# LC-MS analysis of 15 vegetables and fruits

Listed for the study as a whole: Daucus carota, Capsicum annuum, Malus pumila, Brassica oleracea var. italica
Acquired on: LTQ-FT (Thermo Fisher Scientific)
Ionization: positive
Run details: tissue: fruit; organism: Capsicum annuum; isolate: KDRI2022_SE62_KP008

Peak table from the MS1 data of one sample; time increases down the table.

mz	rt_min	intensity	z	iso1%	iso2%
483.259	63.26	2.2e4	-	-	-
627.276	63.26	1.9e4	-	-	-
892.416	63.30	2.0e5	1	51	-
857.376	63.30	1.6e5	1	44	-
311.221	63.30	8.2e4	1	19	-
875.390	63.30	7.5e4	1	39	-
677.318	63.30	7.3e4	1	46	-
293.211	63.30	6.7e4	1	22	-
346.258	63.30	4.8e4	1	28	-
913.346	63.30	2.5e4	-	-	-
839.370	63.30	2.2e4	1	55	-
748.641	63.30	2.2e4	-	-	-
964.821	63.30	1.9e4	-	-	-
929.306	63.30	1.7e4	-	-	-
659.307	63.34	4.4e4	1	45	-
688.318	63.34	4.4e4	-	-	-
897.367	63.34	4.0e4	1	42	-
351.214	63.34	3.2e4	-	-	-
657.456	63.34	2.2e4	-	-	-
743.420	63.39	7.2e4	1	47	-
693.314	63.39	5.0e4	1	44	-
778.457	63.39	3.1e4	-	-	-
481.243	63.39	2.3e4	-	-	-
711.320	63.44	6.1e4	1	29	-
463.268	63.44	5.3e4	-	-	-
445.259	63.44	3.9e4	-	-	-
729.334	63.44	2.4e4	-	-	-
417.263	63.44	2.4e4	-	-	-
516.280	63.44	2.4e4	-	-	-
701.513	63.61	5.6e4	1	50	-
977.393	63.61	5.4e4	2	102	-
446.150	63.61	4.9e4	-	-	-
969.407	63.61	3.8e4	2	123	-
737.376	63.61	2.1e4	-	-	-
678.273	63.61	2.1e4	-	-	-
1205.685	63.61	1.9e4	1	81	-
857.242	63.65	6.7e4	1	32	-
1471.752	63.65	2.9e4	1	85	-
1045.634	63.65	1.9e4	-	-	-
1083.521	63.79	5.7e4	1	55	-
633.223	63.79	4.3e4	-	-	-
1100.544	63.79	3.9e4	1	57	-
1041.612	63.79	3.7e4	-	-	-
921.470	63.79	3.4e4	-	-	-
301.216	63.79	2.7e4	-	-	-
795.276	63.79	2.7e4	-	-	-
759.415	63.79	2.6e4	-	-	-
1042.601	63.79	2.3e4	-	-	-
593.331	63.88	1.5e5	1	39	11
1187.676	63.88	7.0e4	1	70	-
845.380	63.88	3.8e4	2	73	-
1135.641	63.88	3.6e4	1	78	-
751.314	63.88	3.5e4	1	43	-
853.367	63.88	3.3e4	1	49	-
609.325	63.88	2.7e4	-	-	-
597.363	63.92	6.4e4	1	29	-
417.299	63.92	4.3e4	-	-	-
581.369	63.92	3.3e4	1	31	-
563.358	63.92	3.0e4	-	-	-
767.288	63.92	2.6e4	-	-	-
778.457	63.95	1.7e5	1	41	12
271.242	63.95	2.7e4	-	-	-
725.410	63.95	2.3e4	-	-	-
595.272	63.95	2.2e4	-	-	-
707.403	63.95	2.1e4	-	-	-
783.416	63.95	2.1e4	-	-	-
761.434	63.95	1.9e4	-	-	-
799.385	63.95	1.8e4	-	-	-
590.317	63.99	8.4e4	1	32	-
746.360	64.03	9.1e4	1	42	-
973.588	64.11	3.1e4	1	44	-
955.577	64.11	1.9e4	-	-	-
316.284	64.16	1.4e5	1	20	-
918.409	64.16	7.2e4	2	98	-
1369.756	64.16	5.5e4	1	69	-
919.444	64.16	5.4e4	1	40	27
901.443	64.16	4.5e4	1	50	-
755.387	64.16	3.8e4	1	36	-
771.240	64.16	2.8e4	-	-	-
678.325	64.16	2.1e4	-	-	-
829.392	64.23	2.4e5	1	50	18
926.397	64.23	9.2e4	2	94	-
919.918	64.23	1.8e4	-	-	-
892.416	64.32	3.9e4	-	-	-
343.266	64.32	2.3e4	-	-	-
1019.304	64.32	1.8e4	-	-	-
447.273	64.38	1.0e5	1	32	-
695.328	64.38	4.6e4	-	-	-
625.255	64.38	3.3e4	-	-	-
875.389	64.38	3.3e4	-	-	-
701.513	64.46	1.8e5	1	50	15
961.411	64.46	1.5e5	2	97	-
719.524	64.46	1.0e5	1	54	15
825.388	64.46	7.8e4	1	32	-
1167.506	64.46	7.2e4	1	68	-
413.268	64.46	7.0e4	1	25	-
497.114	64.46	6.9e4	-	-	-
675.747	64.46	5.4e4	-	-	-
1149.496	64.46	4.9e4	1	41	48
643.312	64.46	4.6e4	-	-	-
1437.740	64.46	4.2e4	-	-	-
449.289	64.46	3.2e4	-	-	-
951.420	64.46	2.9e4	-	-	-
697.340	64.46	2.8e4	-	-	-
967.414	64.46	2.4e4	-	-	-
285.221	64.46	2.4e4	-	-	-
1169.530	64.46	2.0e4	-	-	-
721.239	64.46	1.9e4	-	-	-
376.287	64.46	1.9e4	-	-	-
641.153	64.46	1.8e4	-	-	-
881.577	64.50	2.5e5	1	56	20
969.398	64.50	2.2e5	2	86	-
446.150	64.50	1.6e5	1	22	-
1455.753	64.50	1.4e5	1	84	37
679.332	64.50	1.4e5	1	36	-
823.373	64.50	1.2e5	1	53	-
1009.622	64.50	9.9e4	1	65	18
847.572	64.50	9.7e4	1	57	-
739.390	64.50	9.1e4	1	38	19
865.582	64.50	8.4e4	1	45	22
839.218	64.50	6.4e4	-	-	-
863.566	64.50	6.3e4	1	62	-
677.019	64.50	6.0e4	-	-	-
591.176	64.50	5.8e4	-	-	-
395.118	64.50	5.6e4	-	-	-
661.322	64.50	5.6e4	1	43	-
559.326	64.50	5.1e4	-	-	-
1189.688	64.50	4.9e4	1	64	25
1433.574	64.50	4.6e4	-	-	-
614.738	64.50	4.4e4	-	-	-
479.102	64.50	4.1e4	-	-	-
677.178	64.50	4.1e4	-	-	-
747.088	64.50	3.7e4	-	-	-
1044.644	64.50	3.6e4	1	62	-
659.166	64.50	3.5e4	-	-	-
874.270	64.50	3.3e4	-	-	-
429.263	64.50	3.2e4	-	-	-
843.095	64.50	3.2e4	-	-	-
671.964	64.50	3.2e4	-	-	-
737.235	64.50	3.2e4	-	-	-
954.417	64.50	2.9e4	-	-	-
991.600	64.50	2.6e4	-	-	-
395.257	64.50	2.6e4	-	-	-
805.359	64.50	2.5e4	-	-	-
789.366	64.50	2.4e4	-	-	-
290.087	64.50	2.2e4	-	-	-
985.305	64.50	2.2e4	-	-	-
670.709	64.50	2.1e4	-	-	-
1124.105	64.50	2.0e4	-	-	-
557.171	64.50	2.0e4	-	-	-
615.790	64.50	1.9e4	-	-	-
673.219	64.54	5.2e4	-	-	-
411.113	64.54	4.9e4	-	-	-
968.895	64.54	4.1e4	-	-	-
821.217	64.54	2.6e4	-	-	-
1021.436	64.54	2.3e4	-	-	-
695.195	64.54	2.3e4	-	-	-
613.691	64.54	2.0e4	-	-	-
249.060	64.54	2.0e4	-	-	-
1026.622	64.62	2.0e4	-	-	-
683.302	64.91	6.4e4	1	33	-
362.664	64.91	3.1e4	2	40	-
760.512	64.91	2.5e4	-	-	-
662.374	64.95	1.3e5	1	38	-
667.330	64.95	8.6e4	1	39	-
303.231	64.95	8.2e4	1	26	-
627.337	64.95	6.1e4	1	30	-
699.266	64.95	4.6e4	1	34	-
1306.720	64.95	4.3e4	1	83	-
325.112	64.95	3.0e4	-	-	-
613.825	64.95	2.5e4	-	-	-
698.258	64.95	2.5e4	-	-	-
298.273	64.95	2.4e4	-	-	-
706.522	64.95	1.9e4	-	-	-
689.374	65.25	1.4e5	1	42	-
706.400	65.25	1.4e5	1	39	10
741.405	65.25	5.1e4	1	40	13
648.322	65.25	2.8e4	1	37	-
776.442	65.25	2.4e4	-	-	-
652.152	65.36	4.0e4	-	-	-
775.410	65.45	5.9e4	-	-	-
709.305	65.45	1.8e4	-	-	-
609.326	65.63	8.4e4	1	37	9
1433.696	65.63	3.7e4	1	89	-
771.380	65.63	2.7e4	-	-	-
675.751	65.63	2.1e4	-	-	-
230.248	65.67	9.3e4	1	14	-
806.415	65.67	3.5e4	1	35	-
665.315	65.79	3.7e4	1	38	-
734.395	65.79	2.9e4	-	-	-
681.288	65.79	1.8e4	-	-	-
660.358	65.83	1.3e5	1	35	8
607.311	65.83	1.2e5	1	37	-
625.321	65.83	3.7e4	-	-	-
811.375	65.88	2.8e4	1	59	-
390.320	65.88	1.7e4	-	-	-
719.341	65.94	2.0e4	-	-	-
391.105	66.00	2.6e4	-	-	-
1019.293	66.00	1.9e4	-	-	-
711.322	66.07	2.2e5	1	37	-
